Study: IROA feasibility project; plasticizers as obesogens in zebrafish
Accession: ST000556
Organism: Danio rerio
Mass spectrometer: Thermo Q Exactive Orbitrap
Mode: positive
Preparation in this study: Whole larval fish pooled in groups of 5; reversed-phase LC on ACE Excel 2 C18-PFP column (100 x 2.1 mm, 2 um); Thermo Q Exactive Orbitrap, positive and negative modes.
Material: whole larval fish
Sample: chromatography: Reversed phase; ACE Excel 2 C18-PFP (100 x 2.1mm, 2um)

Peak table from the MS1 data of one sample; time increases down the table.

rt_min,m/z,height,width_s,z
10.01,385.606,1.1e5,2,2
10.01,164.028,1.0e5,2,-
10.01,143.031,7.7e4,3,-
10.01,181.825,7.4e4,2,-
10.01,366.085,7.3e4,3,-
10.01,120.056,6.0e4,3,-
10.01,629.203,5.8e4,2,-
10.01,143.555,5.8e4,3,-
10.01,489.081,5.1e4,2,-
10.01,164.047,4.8e4,2,-
10.01,160.530,4.6e4,1,-
10.01,221.568,4.3e4,2,-
10.02,107.049,2.1e5,3,1
10.02,152.561,1.9e5,3,2
10.02,320.089,1.5e5,2,-
10.02,141.518,1.4e5,3,-
10.02,585.238,1.3e5,2,1
10.02,118.065,9.8e4,2,-
10.02,121.065,9.7e4,2,-
10.02,221.093,7.6e4,4,-
10.02,883.329,5.5e4,2,-
10.02,165.550,4.6e4,3,-
10.02,102.509,4.3e4,2,-
10.02,248.052,2.0e5,2,-
10.02,201.055,1.9e5,2,-
10.02,326.096,1.6e5,2,1
10.02,208.060,1.3e5,2,-
10.02,402.132,1.1e5,3,1
10.02,582.234,1.0e5,1,-
10.02,175.536,1.0e5,2,-
10.02,358.077,8.0e4,2,-
10.02,501.156,7.8e4,2,-
10.02,133.101,6.3e4,23,-
10.02,261.055,6.0e4,3,-
10.02,445.091,5.0e4,2,-
10.02,361.105,1.9e5,3,1
10.02,194.052,1.3e5,3,-
10.02,327.192,1.2e5,3,1
10.02,108.536,9.8e4,3,-
10.02,113.036,9.5e4,4,-
10.02,377.077,6.4e4,1,-
10.02,323.054,5.8e4,3,-
10.02,277.027,5.8e4,2,-
10.02,131.523,4.3e4,2,-
10.03,150.523,1.9e5,3,2
10.03,205.097,5.2e4,2,-
10.04,169.122,1.7e5,23,-
10.04,139.018,1.6e5,175,-
10.04,252.156,1.0e5,1,-
10.04,209.115,7.0e4,4,-
10.04,230.175,2.2e5,2,1
10.05,212.164,1.2e5,2,-
10.05,102.532,2.3e5,174,-
10.05,73.532,6.7e4,3,-
10.05,187.133,5.9e4,2,-
10.06,155.107,1.4e5,5,-
10.06,90.550,5.6e4,3,-
10.06,106.029,5.2e4,83,-
10.06,102.006,1.0e5,5,-
10.06,119.086,5.9e4,10,-
10.06,162.076,1.7e5,3,-
10.07,191.104,2.0e5,11,-
10.07,99.014,6.6e4,12,-
10.07,97.534,5.2e4,46,-
10.08,82.022,1.9e5,8,-
10.08,223.169,1.5e5,3,1
10.08,216.195,8.6e4,2,1
10.08,238.178,6.7e4,2,-
10.08,353.222,5.5e4,2,1
10.08,263.161,1.4e5,3,1
10.08,158.190,4.7e4,3,-
10.09,83.517,7.5e4,4,-
10.09,237.109,4.5e4,3,-
10.09,311.146,4.2e4,3,-
10.10,307.092,6.7e4,2,1
10.10,385.183,5.0e4,6,-
10.10,73.532,7.3e4,15,-
10.11,98.984,1.2e5,50,-
10.12,377.185,1.8e5,2,1
10.12,83.037,5.3e4,14,-
10.13,113.017,4.8e4,84,-
10.13,225.112,6.0e4,3,-
10.13,295.152,4.8e4,4,-
10.14,102.007,1.1e5,4,-
10.14,83.517,7.1e4,3,-
10.14,90.521,5.8e4,5,-
10.14,90.505,7.7e4,15,-
10.15,162.076,1.4e5,2,-
10.16,83.517,6.6e4,2,-
10.17,151.035,1.0e5,86,1
10.17,102.063,7.2e4,4,-
10.17,323.145,1.5e5,2,1
10.17,353.156,5.2e4,3,-
10.17,339.120,4.5e4,2,-
10.17,130.509,4.5e4,51,-
10.17,89.507,1.7e5,3,-
10.17,318.190,5.2e4,2,-
10.17,144.992,4.4e4,51,-
10.18,130.522,5.4e4,83,-
10.18,311.146,2.0e5,2,1
